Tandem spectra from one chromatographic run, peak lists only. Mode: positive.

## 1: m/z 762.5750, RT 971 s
VERY STRONG (> 50 %): m/z 184.0733
STRONG (15–50 %): m/z 577.5134 / 621.4885
MEDIUM (4–15 %): m/z 95.0848 / 174.8346 / 184.9289 / 282.0603 / 327.7757 / 422.8495 / 431.7462 / 438.1702 / 476.3100 / 519.6796 / 597.1996

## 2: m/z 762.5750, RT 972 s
VERY STRONG (> 50 %): m/z 577.4877 / 704.5312
STRONG (15–50 %): m/z 621.5051
MEDIUM (4–15 %): m/z 575.5737 / 576.5395 / 703.4695 / 732.1976 / 732.9705
WEAK (≤ 4 %): m/z 184.0417 / 723.5611

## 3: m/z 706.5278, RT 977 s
VERY STRONG (> 50 %): m/z 184.0734
STRONG (15–50 %): m/z 185.0770
MEDIUM (4–15 %): m/z 186.0776

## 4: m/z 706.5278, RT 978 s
VERY STRONG (> 50 %): m/z 184.0052
STRONG (15–50 %): m/z 185.0094
MEDIUM (4–15 %): m/z 186.0245

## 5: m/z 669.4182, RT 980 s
VERY STRONG (> 50 %): m/z 571.4512 / 611.4123
STRONG (15–50 %): m/z 545.5089 / 549.5692
MEDIUM (4–15 %): m/z 469.4164 / 531.4474 / 620.2194
WEAK (≤ 4 %): m/z 544.5494 / 601.4760 / 633.6863

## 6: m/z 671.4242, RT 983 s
VERY STRONG (> 50 %): m/z 572.4935 / 573.5051 / 612.3887 / 613.4561
STRONG (15–50 %): m/z 530.7119 / 551.6197
MEDIUM (4–15 %): m/z 349.2826 / 371.4082 / 373.2218 / 385.2632 / 409.1697 / 415.2643 / 472.4157 / 526.4498 / 545.4941 / 549.7217 / 571.5996 / 595.4445 / 611.4971 / 635.4772 / 653.9833 / 662.5323

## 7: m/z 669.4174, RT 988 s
VERY STRONG (> 50 %): m/z 571.4719 / 611.4723
STRONG (15–50 %): m/z 545.4714 / 549.4755 / 610.8403 / 669.4209
MEDIUM (4–15 %): m/z 357.1550 / 521.2535 / 523.5056 / 544.5667 / 565.6575 / 632.7227 / 647.4452 / 651.5283 / 661.2569

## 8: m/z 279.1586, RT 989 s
VERY STRONG (> 50 %): m/z 205.1096
STRONG (15–50 %): m/z 149.0146
MEDIUM (4–15 %): m/z 167.0031
WEAK (≤ 4 %): m/z 262.3219

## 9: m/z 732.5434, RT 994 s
VERY STRONG (> 50 %): m/z 184.0109
STRONG (15–50 %): m/z 184.9879
MEDIUM (4–15 %): m/z 185.9961

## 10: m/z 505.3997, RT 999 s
VERY STRONG (> 50 %): m/z 487.3938 / 488.3309
STRONG (15–50 %): m/z 282.9102 / 463.3996 / 496.9639
MEDIUM (4–15 %): m/z 281.0883 / 282.0877 / 289.2534 / 301.1031 / 310.2207 / 311.2649 / 329.2066 / 351.3459 / 410.4343 / 417.0265 / 419.9670 / 420.8473 / 445.4457 / 447.1797 / 447.8466 / 471.4196 / 497.5848

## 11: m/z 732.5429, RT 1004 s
VERY STRONG (> 50 %): m/z 184.0666
STRONG (15–50 %): m/z 185.0646
MEDIUM (4–15 %): m/z 186.0716

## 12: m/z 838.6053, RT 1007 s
VERY STRONG (> 50 %): m/z 653.5681
STRONG (15–50 %): m/z 652.6284 / 753.5181
MEDIUM (4–15 %): m/z 651.6224

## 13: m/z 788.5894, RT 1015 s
VERY STRONG (> 50 %): m/z 730.4981
STRONG (15–50 %): m/z 603.4713
MEDIUM (4–15 %): m/z 647.4600

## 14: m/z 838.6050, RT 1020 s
VERY STRONG (> 50 %): m/z 653.5857
MEDIUM (4–15 %): m/z 651.5997 / 652.6602 / 697.5672 / 780.6503

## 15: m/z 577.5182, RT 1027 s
VERY STRONG (> 50 %): m/z 265.2044
STRONG (15–50 %): m/z 135.0852 / 237.2036 / 239.1914 / 247.2330 / 321.2426 / 341.2741 / 503.4759
MEDIUM (4–15 %): m/z 121.1313 / 123.0223 / 149.1182 / 151.1080 / 163.1384 / 165.1592 / 177.1691 / 219.2719 / 266.2399 / 267.2497 / 293.2338
WEAK (≤ 4 %): m/z 153.1901 / 191.2341 / 303.2273

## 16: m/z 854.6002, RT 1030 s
VERY STRONG (> 50 %): m/z 627.6063 / 783.4830
STRONG (15–50 %): m/z 227.9726 / 794.5403 / 795.4569
MEDIUM (4–15 %): m/z 184.0282 / 502.3843 / 574.2391 / 600.3516 / 671.5347 / 767.4850 / 796.4949 / 837.6265
WEAK (≤ 4 %): m/z 597.5248 / 784.2258 / 836.6250

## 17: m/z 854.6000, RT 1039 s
VERY STRONG (> 50 %): m/z 228.0633 / 627.5697 / 783.5705 / 795.6196
STRONG (15–50 %): m/z 671.4431 / 767.6025 / 794.6410 / 796.6246
MEDIUM (4–15 %): m/z 502.3431 / 550.4319 / 598.5787 / 600.3528 / 768.5386 / 824.7514
WEAK (≤ 4 %): m/z 184.0913 / 476.3849 / 574.4759 / 599.5580 / 818.6077 / 837.7020

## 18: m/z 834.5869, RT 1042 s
VERY STRONG (> 50 %): m/z 207.9983
STRONG (15–50 %): m/z 649.5168
MEDIUM (4–15 %): m/z 110.0212 / 120.9661 / 184.0735 / 341.3054 / 627.5346

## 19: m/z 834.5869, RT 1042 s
VERY STRONG (> 50 %): m/z 649.5589
STRONG (15–50 %): m/z 207.9811 / 627.5673 / 747.5414
MEDIUM (4–15 %): m/z 736.5803
WEAK (≤ 4 %): m/z 667.5463

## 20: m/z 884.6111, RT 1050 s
VERY STRONG (> 50 %): m/z 258.0322 / 627.6465
STRONG (15–50 %): m/z 783.6663 / 797.6570
MEDIUM (4–15 %): m/z 782.6093 / 796.6810 / 802.5745 / 826.6462
WEAK (≤ 4 %): m/z 825.5770

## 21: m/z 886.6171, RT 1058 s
VERY STRONG (> 50 %): m/z 629.6631 / 804.5220
STRONG (15–50 %): m/z 258.0389 / 259.1075 / 626.6083 / 627.6797 / 628.6240 / 766.6465 / 785.6372 / 828.6898
MEDIUM (4–15 %): m/z 283.0667 / 602.1230 / 604.3628 / 744.8167 / 745.6697 / 784.6190 / 799.6572 / 826.3756 / 829.6805 / 843.6561 / 854.5367 / 869.8209

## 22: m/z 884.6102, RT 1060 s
VERY STRONG (> 50 %): m/z 627.6638
STRONG (15–50 %): m/z 184.0913 / 258.0485 / 783.6077
MEDIUM (4–15 %): m/z 185.0231 / 699.5894 / 722.4799 / 797.5827 / 866.1611
WEAK (≤ 4 %): m/z 782.8869

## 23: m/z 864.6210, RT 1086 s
VERY STRONG (> 50 %): m/z 679.5322 / 806.5527
STRONG (15–50 %): m/z 846.5981
MEDIUM (4–15 %): m/z 520.6088 / 521.4259 / 522.5284 / 625.4631
WEAK (≤ 4 %): m/z 540.4896

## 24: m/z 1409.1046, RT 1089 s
VERY STRONG (> 50 %): m/z 703.5273 / 706.5022 / 889.5869
STRONG (15–50 %): m/z 704.5574 / 705.6541 / 887.5928 / 888.8319
MEDIUM (4–15 %): m/z 717.5237 / 720.5457 / 886.4976

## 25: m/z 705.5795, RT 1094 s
VERY STRONG (> 50 %): m/z 184.0734
STRONG (15–50 %): m/z 185.0770
MEDIUM (4–15 %): m/z 186.0777

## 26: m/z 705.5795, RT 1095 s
VERY STRONG (> 50 %): m/z 184.0822
STRONG (15–50 %): m/z 185.0536 / 687.6898
MEDIUM (4–15 %): m/z 186.0736

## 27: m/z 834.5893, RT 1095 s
VERY STRONG (> 50 %): m/z 184.0276
STRONG (15–50 %): m/z 185.0259
MEDIUM (4–15 %): m/z 186.0460 / 649.4993 / 747.5383

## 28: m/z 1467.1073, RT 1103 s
VERY STRONG (> 50 %): m/z 733.5474 / 734.5408
STRONG (15–50 %): m/z 732.5703 / 735.5514 / 747.5486
MEDIUM (4–15 %): m/z 746.5365 / 748.5588 / 749.5784 / 917.5867 / 1408.1141
WEAK (≤ 4 %): m/z 916.6206 / 918.5670

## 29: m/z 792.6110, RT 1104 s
VERY STRONG (> 50 %): m/z 734.6204
STRONG (15–50 %): m/z 733.6136
MEDIUM (4–15 %): m/z 651.5932 / 754.5624 / 755.5903

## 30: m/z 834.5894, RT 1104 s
VERY STRONG (> 50 %): m/z 184.0586
STRONG (15–50 %): m/z 185.0663
MEDIUM (4–15 %): m/z 186.0717 / 649.6531 / 747.4991 / 774.5594
WEAK (≤ 4 %): m/z 627.5142

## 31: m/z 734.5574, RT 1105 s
VERY STRONG (> 50 %): m/z 184.0467
STRONG (15–50 %): m/z 185.0078
MEDIUM (4–15 %): m/z 186.0216

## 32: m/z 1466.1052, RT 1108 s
VERY STRONG (> 50 %): m/z 732.5496 / 733.5438 / 734.5526
MEDIUM (4–15 %): m/z 746.6390 / 747.6073 / 748.5530 / 916.6498 / 917.6704 / 1407.1378

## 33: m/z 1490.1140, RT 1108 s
VERY STRONG (> 50 %): m/z 732.5226 / 758.5475
STRONG (15–50 %): m/z 772.5784
MEDIUM (4–15 %): m/z 746.5331 / 915.6506 / 941.5955 / 1431.1147

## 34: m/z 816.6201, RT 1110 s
VERY STRONG (> 50 %): m/z 631.5494 / 758.5662
STRONG (15–50 %): m/z 629.5956 / 630.6058 / 675.6035
MEDIUM (4–15 %): m/z 756.7822 / 757.5963

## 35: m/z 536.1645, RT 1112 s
VERY STRONG (> 50 %): m/z 149.0450 / 281.0512 / 299.0620 / 415.0370
STRONG (15–50 %): m/z 341.0183 / 344.9768
MEDIUM (4–15 %): m/z 147.0659 / 167.0555 / 221.0847 / 223.0638 / 239.0952 / 326.9661 / 359.0288
WEAK (≤ 4 %): m/z 225.0434 / 355.0707 / 503.1084

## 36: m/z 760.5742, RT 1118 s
VERY STRONG (> 50 %): m/z 184.0552
STRONG (15–50 %): m/z 185.0356
MEDIUM (4–15 %): m/z 186.0467

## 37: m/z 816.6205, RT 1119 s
VERY STRONG (> 50 %): m/z 631.7004 / 758.5640
STRONG (15–50 %): m/z 675.6393
MEDIUM (4–15 %): m/z 629.5848 / 630.5326
WEAK (≤ 4 %): m/z 756.6223

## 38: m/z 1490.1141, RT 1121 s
VERY STRONG (> 50 %): m/z 732.5894 / 758.6058
STRONG (15–50 %): m/z 772.6362
MEDIUM (4–15 %): m/z 746.6918 / 915.7423 / 941.6931 / 1431.1301

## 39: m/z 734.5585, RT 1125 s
VERY STRONG (> 50 %): m/z 184.0181
STRONG (15–50 %): m/z 185.0315
MEDIUM (4–15 %): m/z 186.0242

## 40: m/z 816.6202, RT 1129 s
VERY STRONG (> 50 %): m/z 675.4872
STRONG (15–50 %): m/z 631.5676 / 758.5191
WEAK (≤ 4 %): m/z 630.5630

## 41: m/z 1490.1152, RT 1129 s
VERY STRONG (> 50 %): m/z 732.6074 / 758.6306
MEDIUM (4–15 %): m/z 746.5814 / 772.6156 / 915.6591 / 941.6403 / 1431.2081

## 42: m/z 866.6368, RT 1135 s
VERY STRONG (> 50 %): m/z 808.5221
STRONG (15–50 %): m/z 542.5168
MEDIUM (4–15 %): m/z 540.6176 / 541.4678 / 681.6166 / 725.5328
WEAK (≤ 4 %): m/z 781.5399

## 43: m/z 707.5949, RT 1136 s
VERY STRONG (> 50 %): m/z 184.0735
STRONG (15–50 %): m/z 185.0771
MEDIUM (4–15 %): m/z 186.0779

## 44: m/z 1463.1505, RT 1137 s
VERY STRONG (> 50 %): m/z 705.5964 / 758.5974 / 941.6499
MEDIUM (4–15 %): m/z 772.6487
WEAK (≤ 4 %): m/z 719.6057

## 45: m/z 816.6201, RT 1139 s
VERY STRONG (> 50 %): m/z 758.5847
STRONG (15–50 %): m/z 631.6853 / 675.6269
MEDIUM (4–15 %): m/z 630.7047
WEAK (≤ 4 %): m/z 629.7324 / 757.7723

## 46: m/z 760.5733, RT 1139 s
VERY STRONG (> 50 %): m/z 184.0857
STRONG (15–50 %): m/z 185.0733
MEDIUM (4–15 %): m/z 186.0721

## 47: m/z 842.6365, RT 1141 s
VERY STRONG (> 50 %): m/z 784.6163
STRONG (15–50 %): m/z 657.6445 / 701.6262
MEDIUM (4–15 %): m/z 655.6460 / 656.6616 / 782.7315 / 783.6360

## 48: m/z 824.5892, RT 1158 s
VERY STRONG (> 50 %): m/z 184.0734
STRONG (15–50 %): m/z 185.0769 / 339.2887 / 625.5190
MEDIUM (4–15 %): m/z 186.0776

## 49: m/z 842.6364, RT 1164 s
VERY STRONG (> 50 %): m/z 701.6050
STRONG (15–50 %): m/z 657.7059 / 784.6320

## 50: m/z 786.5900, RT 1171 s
VERY STRONG (> 50 %): m/z 184.0683
STRONG (15–50 %): m/z 185.0594
MEDIUM (4–15 %): m/z 186.0676

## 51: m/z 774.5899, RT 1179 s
VERY STRONG (> 50 %): m/z 184.0463
STRONG (15–50 %): m/z 185.0484 / 390.2759
MEDIUM (4–15 %): m/z 186.0131 / 385.2902 / 650.5734
WEAK (≤ 4 %): m/z 649.5823 / 756.5632

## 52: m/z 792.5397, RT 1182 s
VERY STRONG (> 50 %): m/z 184.0734
STRONG (15–50 %): m/z 651.5349
MEDIUM (4–15 %): m/z 365.3055
WEAK (≤ 4 %): m/z 264.2686

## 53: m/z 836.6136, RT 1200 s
VERY STRONG (> 50 %): m/z 184.0371
MEDIUM (4–15 %): m/z 184.9951 / 651.5525 / 777.5485
WEAK (≤ 4 %): m/z 776.5339

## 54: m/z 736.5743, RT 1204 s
VERY STRONG (> 50 %): m/z 184.0734
STRONG (15–50 %): m/z 185.0770
MEDIUM (4–15 %): m/z 186.0777

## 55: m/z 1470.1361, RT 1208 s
VERY STRONG (> 50 %): m/z 734.5972 / 735.5823 / 736.5524
STRONG (15–50 %): m/z 749.5981
MEDIUM (4–15 %): m/z 748.6219 / 750.5745 / 918.6830 / 919.6381 / 1411.1672

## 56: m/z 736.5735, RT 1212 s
VERY STRONG (> 50 %): m/z 184.0384
STRONG (15–50 %): m/z 185.0554
MEDIUM (4–15 %): m/z 186.0691

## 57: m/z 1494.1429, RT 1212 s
VERY STRONG (> 50 %): m/z 734.5857 / 760.6052
STRONG (15–50 %): m/z 774.6251
MEDIUM (4–15 %): m/z 748.6570 / 917.6401 / 943.7159 / 1435.1112

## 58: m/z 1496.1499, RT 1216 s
VERY STRONG (> 50 %): m/z 734.6106 / 735.6313 / 760.6548 / 761.6643 / 762.6698
STRONG (15–50 %): m/z 736.6240
MEDIUM (4–15 %): m/z 748.6930 / 749.6956 / 750.6382 / 774.6898 / 775.7213 / 918.7695 / 919.7582 / 944.7330 / 945.7721 / 1437.1495
WEAK (≤ 4 %): m/z 776.7850

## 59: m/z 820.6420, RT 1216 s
VERY STRONG (> 50 %): m/z 146.9819 / 184.0733
STRONG (15–50 %): m/z 478.3337 / 577.5185 / 599.4980 / 637.5125
MEDIUM (4–15 %): m/z 255.8494 / 271.2697 / 282.0423 / 340.9566 / 385.3011 / 504.3379 / 508.0067 / 557.5452 / 565.3292 / 591.9660 / 602.3193 / 679.5599 / 723.4871 / 798.5340 / 799.5258 / 808.0154

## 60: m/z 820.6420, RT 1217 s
VERY STRONG (> 50 %): m/z 679.6234 / 761.4986 / 762.5791 / 782.5643
STRONG (15–50 %): m/z 783.6488
MEDIUM (4–15 %): m/z 184.0134 / 637.5188 / 651.6459 / 678.5563 / 760.6202

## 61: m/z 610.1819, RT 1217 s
VERY STRONG (> 50 %): m/z 355.0702
STRONG (15–50 %): m/z 221.0845 / 281.0511 / 285.0096
MEDIUM (4–15 %): m/z 149.0450 / 239.0949 / 266.9993 / 299.0618 / 400.9849 / 415.0368 / 418.9957
WEAK (≤ 4 %): m/z 147.0657 / 344.9765

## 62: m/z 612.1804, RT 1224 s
VERY STRONG (> 50 %): m/z 355.0702 / 357.0680
STRONG (15–50 %): m/z 149.0449 / 221.0845 / 281.0508 / 285.0097 / 356.0709 / 402.9831
MEDIUM (4–15 %): m/z 147.0656 / 222.0855 / 223.0808 / 239.0950 / 266.9992 / 268.9966 / 282.0508 / 283.0481 / 286.0092 / 287.0067 / 299.0620 / 301.0592 / 417.0342 / 420.9921

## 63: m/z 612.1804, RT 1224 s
VERY STRONG (> 50 %): m/z 355.0576 / 357.0619
STRONG (15–50 %): m/z 356.0881
MEDIUM (4–15 %): m/z 281.1122 / 373.1123 / 579.1225 / 595.1435
WEAK (≤ 4 %): m/z 221.0997 / 283.0315

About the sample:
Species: Homo sapiens
Acquired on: LTQ Orbitrap Velos
Sample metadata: treatment: Zika virus infection; strain: Huh7 cell line; material: cultured cells (lipid extract); method: positive ion mode lipidomics, LC-MS/MS; time: 24 h post infection
Dataset: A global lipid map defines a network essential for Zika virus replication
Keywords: lipidomics, Zika virus
